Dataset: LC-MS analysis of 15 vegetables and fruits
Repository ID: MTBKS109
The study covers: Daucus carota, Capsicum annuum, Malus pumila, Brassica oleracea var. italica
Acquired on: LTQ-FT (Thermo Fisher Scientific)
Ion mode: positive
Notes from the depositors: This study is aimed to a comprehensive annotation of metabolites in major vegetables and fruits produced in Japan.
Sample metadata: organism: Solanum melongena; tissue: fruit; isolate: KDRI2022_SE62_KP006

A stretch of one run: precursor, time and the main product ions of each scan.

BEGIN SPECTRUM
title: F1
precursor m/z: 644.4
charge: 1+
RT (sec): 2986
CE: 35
ProductMz  abundance
222.1  4
373.2  2
392.4  2
445.2  1
594.4  24
600.4  4
612.5  20
613.4  2
626.3  100
627.5  2
END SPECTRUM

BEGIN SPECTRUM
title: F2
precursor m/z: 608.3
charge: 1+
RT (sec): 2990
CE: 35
ProductMz  abundance
222.1  2
356.3  2
471.2  100
472.4  3
590.4  5
591.4  3
END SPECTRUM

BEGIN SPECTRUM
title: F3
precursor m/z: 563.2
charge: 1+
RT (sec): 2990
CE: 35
ProductMz  abundance
190.9  3
192.0  6
341.2  1
353.1  5
371.0  100
527.4  3
544.3  4
545.4  12
END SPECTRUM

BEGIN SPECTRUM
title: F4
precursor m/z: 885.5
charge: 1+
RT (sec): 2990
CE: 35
ProductMz  abundance
253.1  8
271.2  11
379.4  4
397.3  9
415.3  23
577.3  18
578.9  7
579.5  4
722.8  18
723.4  100
739.5  3
849.3  7
866.6  45
867.5  30
END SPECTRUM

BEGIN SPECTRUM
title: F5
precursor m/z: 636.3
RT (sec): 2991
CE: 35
ProductMz  abundance
232.9  2
255.9  3
274.1  2
288.1  2
293.2  4
299.2  3
306.0  15
308.2  21
322.1  21
471.1  2
507.1  8
600.3  4
618.2  100
619.3  2
END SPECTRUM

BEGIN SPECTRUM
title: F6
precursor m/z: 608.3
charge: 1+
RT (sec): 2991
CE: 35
ProductMz  abundance
222.2  2
271.2  1
356.2  2
357.3  2
358.3  10
415.3  2
471.2  45
472.3  100
473.4  4
581.4  2
590.5  3
591.3  11
592.3  7
593.4  2
END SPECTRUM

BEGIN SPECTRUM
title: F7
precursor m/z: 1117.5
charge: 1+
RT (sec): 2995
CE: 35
ProductMz  abundance
415.5  21
501.3  100
684.3  14
765.6  9
889.3  12
925.4  39
954.8  53
955.4  50
963.8  12
1002.9  52
1081.5  24
1098.5  25
1099.4  19
1108.1  13
END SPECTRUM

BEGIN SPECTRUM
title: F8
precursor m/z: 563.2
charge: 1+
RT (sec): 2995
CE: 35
ProductMz  abundance
191.0  2
192.0  5
341.0  2
353.0  6
371.0  100
401.2  1
433.3  1
527.3  4
544.3  8
545.3  12
END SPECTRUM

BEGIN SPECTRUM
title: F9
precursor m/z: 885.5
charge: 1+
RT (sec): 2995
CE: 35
ProductMz  abundance
253.3  7
271.3  8
361.5  3
397.3  10
415.3  21
433.2  3
577.2  12
579.1  9
722.8  10
723.4  100
738.6  3
739.4  3
866.5  40
867.5  19
END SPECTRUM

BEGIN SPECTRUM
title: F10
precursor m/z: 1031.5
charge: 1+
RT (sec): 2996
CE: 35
ProductMz  abundance
319.8  26
379.1  29
415.3  49
450.1  21
559.4  36
577.0  38
631.2  18
794.4  17
851.3  26
868.4  25
869.4  100
969.1  19
1012.9  36
1013.6  45
END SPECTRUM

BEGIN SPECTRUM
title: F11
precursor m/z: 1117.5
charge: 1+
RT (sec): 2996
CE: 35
ProductMz  abundance
379.4  21
415.3  100
433.4  22
501.3  28
502.4  27
577.2  40
826.3  21
879.7  26
917.8  27
941.6  22
943.5  27
1070.1  25
1072.5  22
1105.3  28
END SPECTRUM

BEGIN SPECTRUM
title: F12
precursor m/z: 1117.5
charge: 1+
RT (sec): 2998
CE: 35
ProductMz  abundance
415.3  46
501.1  40
576.7  54
611.1  32
723.3  35
793.6  31
809.3  60
825.0  36
880.6  44
936.7  29
1030.6  65
1035.9  42
1098.5  100
1099.6  74
END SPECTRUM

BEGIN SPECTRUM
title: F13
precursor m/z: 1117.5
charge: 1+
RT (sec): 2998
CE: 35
ProductMz  abundance
379.0  32
414.7  40
415.3  96
416.4  39
502.2  29
664.3  28
699.1  30
809.3  100
955.9  77
1073.9  55
1074.7  47
1080.9  57
1099.5  51
1100.3  49
END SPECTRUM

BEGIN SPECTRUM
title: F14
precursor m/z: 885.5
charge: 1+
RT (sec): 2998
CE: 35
ProductMz  abundance
253.2  4
271.2  6
379.5  4
397.3  6
414.7  3
415.3  21
577.5  14
579.2  4
705.1  4
723.3  100
739.4  3
849.4  4
866.5  40
867.4  29
END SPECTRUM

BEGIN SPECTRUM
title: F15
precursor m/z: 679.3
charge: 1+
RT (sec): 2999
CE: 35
ProductMz  abundance
401.1  6
433.1  2
464.3  14
490.2  11
508.1  9
522.2  33
587.3  2
603.1  4
611.2  5
619.2  3
629.2  14
643.2  7
647.2  100
661.2  4
END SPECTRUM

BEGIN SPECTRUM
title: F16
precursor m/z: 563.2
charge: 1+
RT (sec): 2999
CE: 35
ProductMz  abundance
191.0  3
192.0  5
353.1  5
370.5  4
371.1  100
400.2  1
498.3  1
519.6  1
526.3  2
527.3  4
544.2  10
545.3  15
553.5  2
554.2  2
END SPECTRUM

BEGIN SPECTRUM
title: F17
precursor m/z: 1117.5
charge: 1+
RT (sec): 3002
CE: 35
ProductMz  abundance
355.0  18
361.3  19
395.1  22
415.4  94
577.3  41
663.3  42
739.2  28
825.2  21
952.3  26
955.1  100
1019.2  24
1057.2  28
1098.6  40
1099.5  23
END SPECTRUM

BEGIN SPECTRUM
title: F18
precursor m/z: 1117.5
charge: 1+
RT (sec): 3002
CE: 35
ProductMz  abundance
397.2  40
415.3  100
577.3  45
663.5  18
723.4  28
809.3  44
938.4  11
955.0  38
956.2  22
996.6  22
1046.0  16
1074.8  24
1080.0  20
1100.2  12
END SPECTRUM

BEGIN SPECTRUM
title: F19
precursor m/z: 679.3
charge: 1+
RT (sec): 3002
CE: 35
ProductMz  abundance
337.1  2
401.1  3
464.2  14
490.2  12
508.1  9
522.1  32
587.3  2
603.2  5
611.3  5
619.2  3
629.2  13
643.2  7
647.2  100
661.2  3
END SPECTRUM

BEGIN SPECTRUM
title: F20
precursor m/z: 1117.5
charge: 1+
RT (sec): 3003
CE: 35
ProductMz  abundance
339.0  21
415.1  20
416.5  100
502.1  36
664.1  21
665.2  26
724.3  29
810.0  28
870.9  20
956.8  39
969.1  28
1038.2  40
1054.0  35
1100.8  33
END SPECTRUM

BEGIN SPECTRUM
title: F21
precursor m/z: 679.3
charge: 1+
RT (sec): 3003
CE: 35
ProductMz  abundance
401.2  4
464.3  14
465.3  4
490.2  10
508.1  8
522.2  30
523.2  9
603.3  4
611.2  5
629.2  12
630.2  4
643.2  8
647.3  100
648.2  34
END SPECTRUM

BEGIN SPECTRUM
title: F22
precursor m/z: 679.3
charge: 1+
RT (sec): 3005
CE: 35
ProductMz  abundance
315.2  2
401.2  5
433.2  2
464.3  14
490.2  11
508.2  8
522.1  29
603.2  4
611.2  6
619.3  3
629.3  13
643.3  7
647.2  100
661.1  3
END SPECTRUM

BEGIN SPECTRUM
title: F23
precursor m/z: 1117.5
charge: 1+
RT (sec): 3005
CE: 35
ProductMz  abundance
415.4  89
416.2  83
577.1  85
793.4  58
810.0  100
927.6  79
936.3  33
956.2  34
956.8  72
1041.0  32
1060.2  59
1080.8  73
1100.2  61
1101.5  81
END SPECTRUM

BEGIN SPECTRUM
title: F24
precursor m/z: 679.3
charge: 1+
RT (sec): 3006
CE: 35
ProductMz  abundance
401.1  6
464.2  16
465.2  11
490.2  11
491.2  9
508.0  10
522.2  34
523.2  25
629.3  12
630.3  11
643.2  8
644.2  8
647.2  100
648.2  93
END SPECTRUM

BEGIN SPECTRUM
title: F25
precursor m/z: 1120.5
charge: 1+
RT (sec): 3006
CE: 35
ProductMz  abundance
563.3  11
575.6  12
579.7  10
597.4  11
796.6  13
809.6  12
957.3  16
989.4  100
990.0  43
1007.6  37
1062.0  18
1081.9  32
1088.3  8
1102.4  25
END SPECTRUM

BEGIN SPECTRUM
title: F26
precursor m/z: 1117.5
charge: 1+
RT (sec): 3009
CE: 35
ProductMz  abundance
500.3  60
578.3  23
667.0  21
774.3  26
871.7  41
887.8  70
939.6  25
957.3  67
958.3  40
988.0  43
1008.0  30
1065.1  27
1083.5  100
1101.6  60
END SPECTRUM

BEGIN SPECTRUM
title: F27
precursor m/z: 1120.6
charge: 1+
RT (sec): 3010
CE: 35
ProductMz  abundance
534.9  12
553.9  6
580.5  4
595.6  6
682.2  4
846.5  4
877.0  5
893.6  6
928.2  6
958.2  6
989.5  100
1007.4  18
1102.2  16
1108.5  4
END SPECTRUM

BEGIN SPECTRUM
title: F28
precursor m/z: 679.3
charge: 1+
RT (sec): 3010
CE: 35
ProductMz  abundance
464.2  12
465.3  11
490.2  11
491.3  10
508.1  8
509.0  8
522.2  28
523.2  26
629.3  7
630.3  14
643.2  7
644.2  8
647.3  75
648.2  100
END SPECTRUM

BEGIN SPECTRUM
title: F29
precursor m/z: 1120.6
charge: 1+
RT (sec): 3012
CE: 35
ProductMz  abundance
521.2  12
645.7  9
667.3  5
710.5  4
815.5  6
846.6  11
874.6  11
877.9  9
989.4  100
990.6  11
1007.4  13
1058.2  5
1074.0  12
1102.3  12
END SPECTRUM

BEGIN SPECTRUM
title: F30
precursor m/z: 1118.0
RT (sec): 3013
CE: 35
ProductMz  abundance
379.0  9
397.2  18
415.2  100
559.2  5
577.2  27
629.3  5
647.3  4
723.3  10
809.3  12
937.1  4
954.3  8
955.2  17
971.2  4
1081.4  7
END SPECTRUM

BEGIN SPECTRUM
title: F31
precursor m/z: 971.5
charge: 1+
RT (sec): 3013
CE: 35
ProductMz  abundance
271.0  8
397.2  40
415.3  100
559.5  17
577.2  12
629.5  9
647.2  18
665.3  9
809.0  30
809.6  30
853.5  11
917.3  7
935.4  10
953.5  17
END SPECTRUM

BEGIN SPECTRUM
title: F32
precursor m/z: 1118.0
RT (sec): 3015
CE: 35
ProductMz  abundance
361.1  7
379.1  10
397.3  22
415.3  100
541.1  4
559.3  4
577.3  31
629.2  4
665.2  4
687.2  5
723.4  8
807.3  4
809.2  15
955.1  17
END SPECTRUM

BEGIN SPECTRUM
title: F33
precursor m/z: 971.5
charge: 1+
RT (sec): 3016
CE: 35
ProductMz  abundance
271.1  5
283.2  13
396.8  5
397.4  46
415.2  100
433.0  12
442.2  5
523.4  8
577.3  18
647.3  9
809.1  86
927.3  12
953.4  25
971.9  8
END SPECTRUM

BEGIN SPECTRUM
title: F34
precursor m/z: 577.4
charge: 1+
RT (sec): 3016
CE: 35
ProductMz  abundance
253.2  7
271.1  44
283.3  2
379.3  1
397.3  1
415.2  100
541.4  2
558.6  2
559.4  3
END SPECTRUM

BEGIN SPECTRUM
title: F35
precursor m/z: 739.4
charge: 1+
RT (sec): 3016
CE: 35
ProductMz  abundance
254.5  12
265.8  25
418.3  25
434.4  10
577.8  100
578.5  65
603.2  67
END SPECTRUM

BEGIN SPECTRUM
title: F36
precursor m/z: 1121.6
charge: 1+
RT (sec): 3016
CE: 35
ProductMz  abundance
399.4  5
658.4  4
666.0  4
778.1  12
790.1  18
825.6  6
878.2  23
879.9  4
889.9  21
893.5  5
975.4  9
990.0  100
1089.3  5
1097.7  8
END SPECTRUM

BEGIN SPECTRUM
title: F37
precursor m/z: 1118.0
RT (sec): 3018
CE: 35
ProductMz  abundance
361.0  5
379.2  9
397.3  24
415.3  100
541.0  4
559.4  5
577.2  40
723.2  14
807.4  8
809.1  14
937.3  5
954.4  6
955.1  12
1081.1  5
END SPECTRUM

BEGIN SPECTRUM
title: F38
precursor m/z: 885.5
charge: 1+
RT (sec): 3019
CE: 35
ProductMz  abundance
253.3  3
271.1  10
273.3  2
337.6  4
397.3  6
415.2  30
469.6  2
523.4  3
577.2  14
579.2  13
723.2  100
849.5  4
866.5  18
867.5  35
END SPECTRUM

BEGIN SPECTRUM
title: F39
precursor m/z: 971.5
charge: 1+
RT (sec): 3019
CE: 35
ProductMz  abundance
397.3  48
415.3  100
503.4  9
546.0  7
577.2  17
719.2  12
743.1  27
809.0  34
827.3  18
840.9  15
881.9  18
925.5  22
927.4  12
953.0  21
END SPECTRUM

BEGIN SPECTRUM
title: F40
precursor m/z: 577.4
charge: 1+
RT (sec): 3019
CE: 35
ProductMz  abundance
253.2  9
271.1  42
283.3  2
397.3  2
415.3  100
541.4  3
558.6  2
559.4  4
END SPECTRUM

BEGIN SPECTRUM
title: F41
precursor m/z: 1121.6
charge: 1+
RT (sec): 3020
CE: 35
ProductMz  abundance
618.6  10
677.9  9
804.2  8
878.0  17
890.1  76
911.5  10
969.9  15
989.8  100
990.7  26
1008.8  15
1085.3  11
1101.9  10
1103.9  13
1121.8  39
END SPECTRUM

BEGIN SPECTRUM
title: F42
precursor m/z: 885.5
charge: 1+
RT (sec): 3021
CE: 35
ProductMz  abundance
253.2  17
271.2  7
379.3  13
397.5  5
415.3  42
432.7  6
559.3  6
577.5  18
606.4  6
619.1  6
723.3  100
793.4  5
866.4  36
867.4  64
END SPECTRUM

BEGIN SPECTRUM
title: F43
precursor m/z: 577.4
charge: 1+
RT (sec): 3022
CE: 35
ProductMz  abundance
251.1  1
253.2  9
271.1  43
283.2  1
361.1  1
397.3  2
415.3  100
541.3  2
558.5  2
559.3  4
END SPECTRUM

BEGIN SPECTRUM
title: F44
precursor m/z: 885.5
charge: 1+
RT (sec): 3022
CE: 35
ProductMz  abundance
272.2  11
398.5  13
415.2  15
416.2  9
577.3  10
578.3  13
688.4  7
689.5  9
704.5  7
705.8  9
723.8  100
724.6  61
867.4  10
868.6  47
END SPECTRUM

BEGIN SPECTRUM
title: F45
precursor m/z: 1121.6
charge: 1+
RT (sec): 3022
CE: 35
ProductMz  abundance
342.0  4
566.1  5
654.1  3
658.3  4
666.2  11
736.1  4
766.0  4
778.0  9
778.8  4
858.1  6
877.9  19
889.9  19
982.5  4
990.0  100
END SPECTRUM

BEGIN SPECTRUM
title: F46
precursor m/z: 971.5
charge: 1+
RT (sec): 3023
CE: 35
ProductMz  abundance
458.6  46
647.6  20
682.7  100
751.1  16
825.1  13
939.1  11
953.4  24
END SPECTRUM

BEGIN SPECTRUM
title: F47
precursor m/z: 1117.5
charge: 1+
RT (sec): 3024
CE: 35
ProductMz  abundance
410.9  51
415.3  34
658.4  44
685.1  28
825.3  31
883.2  57
907.1  54
917.2  23
1056.8  29
1058.5  16
1069.8  36
1072.7  18
1099.5  100
1102.0  39
END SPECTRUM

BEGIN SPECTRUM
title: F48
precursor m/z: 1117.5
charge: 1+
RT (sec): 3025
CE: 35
ProductMz  abundance
378.9  16
397.4  20
415.2  100
416.2  13
540.6  7
577.2  32
578.3  6
723.2  12
739.2  7
809.3  18
954.6  9
955.2  13
956.2  7
1100.2  6
END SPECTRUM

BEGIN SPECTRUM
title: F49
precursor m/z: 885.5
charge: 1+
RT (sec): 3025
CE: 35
ProductMz  abundance
253.1  8
271.2  15
397.2  17
405.2  4
415.3  17
559.5  5
577.3  31
579.1  11
705.3  4
723.3  100
849.2  7
866.5  31
867.6  30
868.4  4
END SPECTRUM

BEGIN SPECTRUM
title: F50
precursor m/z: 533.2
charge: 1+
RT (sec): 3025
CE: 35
ProductMz  abundance
162.0  1
323.2  6
341.1  100
515.3  2
END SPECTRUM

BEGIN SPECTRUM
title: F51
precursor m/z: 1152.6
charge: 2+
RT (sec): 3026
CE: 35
ProductMz  abundance
414.2  20
562.5  55
575.2  12
629.5  39
714.2  39
918.4  38
925.1  26
973.3  38
1007.5  12
1023.2  55
1061.5  30
1134.3  100
1384.5  26
1822.6  22
END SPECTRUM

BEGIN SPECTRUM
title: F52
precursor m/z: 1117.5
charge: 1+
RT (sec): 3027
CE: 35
ProductMz  abundance
378.8  31
397.2  100
401.2  32
415.2  100
543.1  24
577.3  35
663.1  41
701.5  41
723.6  77
809.5  54
821.3  21
885.6  34
1073.3  27
1099.4  93
END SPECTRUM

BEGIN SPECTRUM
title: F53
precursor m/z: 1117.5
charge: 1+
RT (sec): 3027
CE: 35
ProductMz  abundance
379.1  10
397.3  16
398.3  8
415.2  100
416.3  32
577.2  28
578.3  12
724.2  11
809.2  7
810.3  6
955.1  9
956.1  15
1082.4  9
1100.3  8
END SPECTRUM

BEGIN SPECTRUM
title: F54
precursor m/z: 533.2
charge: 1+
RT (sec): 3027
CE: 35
ProductMz  abundance
162.0  2
323.1  7
341.0  100
515.3  1
END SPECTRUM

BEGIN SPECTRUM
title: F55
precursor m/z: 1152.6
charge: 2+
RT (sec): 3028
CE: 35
ProductMz  abundance
710.6  25
738.3  18
750.3  24
813.3  37
912.6  29
990.2  24
1005.4  26
1012.9  23
1014.3  23
1056.1  19
1085.3  100
1271.0  31
1370.5  18
1379.1  94
END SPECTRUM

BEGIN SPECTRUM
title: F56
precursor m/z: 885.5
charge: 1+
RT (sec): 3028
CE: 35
ProductMz  abundance
253.2  5
272.1  7
397.1  9
398.3  14
415.4  11
416.2  11
577.3  5
578.4  12
580.3  7
723.2  23
724.4  100
850.3  10
867.5  18
868.5  23
END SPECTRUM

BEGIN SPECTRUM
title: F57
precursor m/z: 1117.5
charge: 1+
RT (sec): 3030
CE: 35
ProductMz  abundance
379.2  52
413.4  30
415.4  100
500.8  21
507.3  22
529.3  29
663.2  39
831.3  46
924.4  22
925.6  81
937.1  21
952.4  31
955.3  27
1071.6  49
END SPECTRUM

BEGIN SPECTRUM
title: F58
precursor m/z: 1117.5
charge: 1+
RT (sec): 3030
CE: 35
ProductMz  abundance
361.0  5
397.2  23
415.2  100
416.3  10
577.2  38
578.2  8
723.2  10
808.6  5
809.3  17
810.3  7
955.0  17
956.2  9
1081.4  11
1099.1  12
END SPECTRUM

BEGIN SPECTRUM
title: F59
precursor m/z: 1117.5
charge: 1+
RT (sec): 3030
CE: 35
ProductMz  abundance
397.3  81
415.2  100
416.3  57
578.4  55
579.3  38
927.3  88
957.1  36
992.3  40
1054.1  45
1083.1  73
1090.7  47
1100.4  46
1101.4  55
1105.3  66
END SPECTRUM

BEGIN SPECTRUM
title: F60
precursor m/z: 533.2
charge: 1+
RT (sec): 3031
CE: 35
ProductMz  abundance
162.0  1
323.2  5
341.0  100
END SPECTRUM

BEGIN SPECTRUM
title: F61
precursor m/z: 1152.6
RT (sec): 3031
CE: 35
ProductMz  abundance
424.5  31
435.1  18
535.9  43
541.2  27
622.2  32
731.9  36
797.3  24
825.4  20
837.1  17
960.3  15
1012.7  28
1061.9  14
1106.4  40
1134.4  100
END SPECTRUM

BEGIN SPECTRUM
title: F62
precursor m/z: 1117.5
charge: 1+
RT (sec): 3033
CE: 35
ProductMz  abundance
415.3  100
577.5  34
579.4  37
597.1  46
614.4  43
702.3  43
724.1  42
790.3  43
810.4  50
812.1  37
919.0  45
990.7  52
1094.1  34
1100.7  62
END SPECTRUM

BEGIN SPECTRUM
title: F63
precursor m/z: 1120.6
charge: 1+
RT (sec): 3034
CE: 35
ProductMz  abundance
415.5  20
562.3  27
604.5  19
747.5  35
760.7  24
806.0  22
882.5  29
922.3  17
928.5  37
990.3  37
1027.7  38
1076.2  35
1084.4  21
1102.2  100
END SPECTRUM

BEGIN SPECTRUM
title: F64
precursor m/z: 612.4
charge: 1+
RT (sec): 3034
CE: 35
ProductMz  abundance
222.1  2
236.1  2
303.3  1
310.2  2
342.3  3
360.2  100
361.3  3
430.3  2
431.3  3
473.3  5
594.4  23
595.4  13
END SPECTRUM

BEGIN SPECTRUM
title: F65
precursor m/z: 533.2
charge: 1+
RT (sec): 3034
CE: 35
ProductMz  abundance
307.1  5
324.1  8
329.3  3
341.0  44
342.1  100
360.3  8
361.2  4
488.3  9
489.5  4
490.3  4
515.3  4
516.4  20
517.3  5
525.9  9
END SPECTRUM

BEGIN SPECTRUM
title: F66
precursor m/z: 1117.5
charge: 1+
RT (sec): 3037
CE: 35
ProductMz  abundance
398.2  51
508.0  39
523.0  45
561.6  41
578.2  38
579.5  100
739.3  39
827.4  81
926.5  50
957.5  37
1013.4  90
1064.8  64
1101.3  88
1104.3  85
END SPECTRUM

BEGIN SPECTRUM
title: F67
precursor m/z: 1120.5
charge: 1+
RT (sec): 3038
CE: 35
ProductMz  abundance
350.2  37
362.9  30
398.3  42
416.4  57
440.1  32
840.2  30
868.6  26
939.4  45
944.4  100
956.5  49
990.0  78
1039.1  39
1084.4  25
1102.1  37
END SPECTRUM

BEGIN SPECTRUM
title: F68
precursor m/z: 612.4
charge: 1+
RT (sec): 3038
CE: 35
ProductMz  abundance
222.1  11
236.1  2
243.2  1
310.1  1
342.2  3
360.3  100
361.2  3
373.2  3
374.3  2
430.3  2
431.4  2
473.4  6
594.3  34
595.3  19
END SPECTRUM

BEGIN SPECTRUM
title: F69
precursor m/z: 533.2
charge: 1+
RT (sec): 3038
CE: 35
ProductMz  abundance
283.2  6
340.9  31
342.1  100
380.2  6
470.1  6
488.3  27
489.2  4
500.6  12
502.4  6
504.2  5
516.3  20
522.5  7
524.9  7
525.7  7
END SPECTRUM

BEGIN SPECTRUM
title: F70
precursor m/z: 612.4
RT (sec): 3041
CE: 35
ProductMz  abundance
222.1  66
293.2  5
342.3  5
358.3  3
359.6  11
360.3  100
361.3  3
373.2  15
374.3  11
391.4  3
430.5  5
473.3  18
594.3  87
595.4  45
END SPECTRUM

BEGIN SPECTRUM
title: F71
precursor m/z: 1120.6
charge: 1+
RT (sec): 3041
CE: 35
ProductMz  abundance
414.1  39
415.3  85
416.2  80
666.1  39
778.0  39
807.3  80
811.8  73
825.6  46
981.7  39
990.0  59
1021.8  49
1074.3  39
1086.9  94
1102.5  100
END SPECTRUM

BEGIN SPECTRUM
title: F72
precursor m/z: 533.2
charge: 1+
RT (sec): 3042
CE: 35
ProductMz  abundance
294.6  10
304.5  9
341.1  45
342.1  100
367.3  15
371.2  8
452.9  20
462.4  8
488.3  54
490.3  10
507.9  8
515.8  18
516.6  33
524.8  21
END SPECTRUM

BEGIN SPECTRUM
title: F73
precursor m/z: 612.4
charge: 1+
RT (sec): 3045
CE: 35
ProductMz  abundance
222.1  100
223.1  25
293.3  5
360.3  22
361.3  13
373.2  21
374.3  27
375.3  9
391.2  6
473.2  17
474.3  14
594.4  53
595.4  83
596.4  39
END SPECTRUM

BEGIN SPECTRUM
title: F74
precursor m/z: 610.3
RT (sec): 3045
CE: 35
ProductMz  abundance
222.2  17
340.3  6
358.2  45
360.3  6
371.2  2
372.2  4
389.2  10
428.3  3
429.4  2
430.3  4
471.2  5
575.4  2
592.4  100
593.5  22
END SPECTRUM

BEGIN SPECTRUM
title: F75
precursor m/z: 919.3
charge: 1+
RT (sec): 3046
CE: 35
ProductMz  abundance
303.0  73
447.1  2
464.5  4
465.2  14
757.1  100
END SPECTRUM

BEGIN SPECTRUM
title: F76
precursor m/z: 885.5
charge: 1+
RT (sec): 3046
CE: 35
ProductMz  abundance
253.2  9
271.2  11
379.3  8
397.3  7
415.2  29
559.4  5
577.3  19
579.1  5
704.6  4
723.3  100
849.4  5
866.6  67
867.6  51
868.5  6
END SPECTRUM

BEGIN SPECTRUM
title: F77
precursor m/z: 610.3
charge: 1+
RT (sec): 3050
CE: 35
ProductMz  abundance
222.0  18
340.3  3
358.2  28
359.2  3
360.3  27
371.2  2
372.3  4
389.4  11
428.4  2
430.4  13
431.3  3
471.3  27
592.4  100
593.4  19
END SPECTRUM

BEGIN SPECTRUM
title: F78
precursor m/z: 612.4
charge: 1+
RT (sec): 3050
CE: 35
ProductMz  abundance
222.1  100
223.1  27
293.2  5
360.2  21
361.3  11
373.2  21
374.3  25
375.3  9
430.4  5
473.3  20
474.3  18
594.4  35
595.4  100
596.4  45
END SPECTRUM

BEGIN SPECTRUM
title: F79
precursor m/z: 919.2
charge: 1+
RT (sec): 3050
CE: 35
ProductMz  abundance
303.1  61
465.1  19
611.1  2
757.1  100
757.7  2
END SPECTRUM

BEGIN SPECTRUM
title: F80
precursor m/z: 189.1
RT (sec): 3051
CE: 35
ProductMz  abundance
161.1  1
170.9  100
188.9  1
END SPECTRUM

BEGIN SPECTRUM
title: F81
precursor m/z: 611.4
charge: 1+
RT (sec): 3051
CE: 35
ProductMz  abundance
222.1  35
358.2  20
359.3  18
360.2  50
361.3  22
389.3  10
430.4  18
431.3  18
471.3  24
472.3  33
592.4  62
593.3  100
594.4  31
595.4  10
END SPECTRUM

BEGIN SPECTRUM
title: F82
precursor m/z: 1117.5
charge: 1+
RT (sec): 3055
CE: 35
ProductMz  abundance
396.8  17
415.3  100
577.2  46
647.4  21
809.6  17
821.1  20
840.5  23
943.4  16
954.9  80
1081.3  27
1085.3  19
1094.6  20
1098.1  29
1099.3  28
END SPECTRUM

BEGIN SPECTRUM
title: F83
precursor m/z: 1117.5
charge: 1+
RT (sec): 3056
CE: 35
ProductMz  abundance
397.1  23
415.4  100
525.3  14
577.2  72
664.7  10
705.2  11
723.4  38
808.6  10
954.8  13
955.7  11
971.7  11
1073.4  14
1086.7  12
1100.4  22
END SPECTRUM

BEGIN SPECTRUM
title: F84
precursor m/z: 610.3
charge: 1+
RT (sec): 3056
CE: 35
ProductMz  abundance
220.0  3
222.2  5
234.1  2
342.3  2
358.2  10
359.5  6
360.3  51
389.3  4
430.3  27
431.4  6
471.2  100
591.8  6
592.4  44
593.3  13
END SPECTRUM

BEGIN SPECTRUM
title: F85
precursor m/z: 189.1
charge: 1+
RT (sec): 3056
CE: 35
ProductMz  abundance
170.9  100
188.8  1
END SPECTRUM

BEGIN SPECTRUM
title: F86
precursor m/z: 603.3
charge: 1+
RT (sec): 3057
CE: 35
ProductMz  abundance
415.2  100
END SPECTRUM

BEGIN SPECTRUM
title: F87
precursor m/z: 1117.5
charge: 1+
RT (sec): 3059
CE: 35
ProductMz  abundance
415.2  100
469.3  21
720.2  24
809.4  27
833.7  23
915.6  22
924.6  33
937.6  58
955.5  25
969.7  47
1044.6  26
1081.5  29
1098.6  88
1099.6  90
END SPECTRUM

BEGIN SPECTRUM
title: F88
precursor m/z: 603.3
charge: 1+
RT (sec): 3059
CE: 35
ProductMz  abundance
415.2  100
END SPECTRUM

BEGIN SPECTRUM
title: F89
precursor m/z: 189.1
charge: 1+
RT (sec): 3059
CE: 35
ProductMz  abundance
171.0  100
188.9  1
END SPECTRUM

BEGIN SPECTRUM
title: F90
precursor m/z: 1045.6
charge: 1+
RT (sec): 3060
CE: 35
ProductMz  abundance
393.6  7
411.3  8
429.3  63
569.4  7
591.4  45
614.0  8
629.4  10
725.3  8
819.5  7
852.5  10
883.4  100
1000.4  10
1013.6  11
1027.2  42
END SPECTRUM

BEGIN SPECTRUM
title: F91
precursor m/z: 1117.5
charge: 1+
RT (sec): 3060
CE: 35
ProductMz  abundance
397.3  48
415.3  100
664.1  45
789.1  34
797.3  42
809.4  35
834.2  62
971.2  45
979.6  36
1004.8  55
1068.4  39
1082.2  35
1099.0  60
1100.6  73
END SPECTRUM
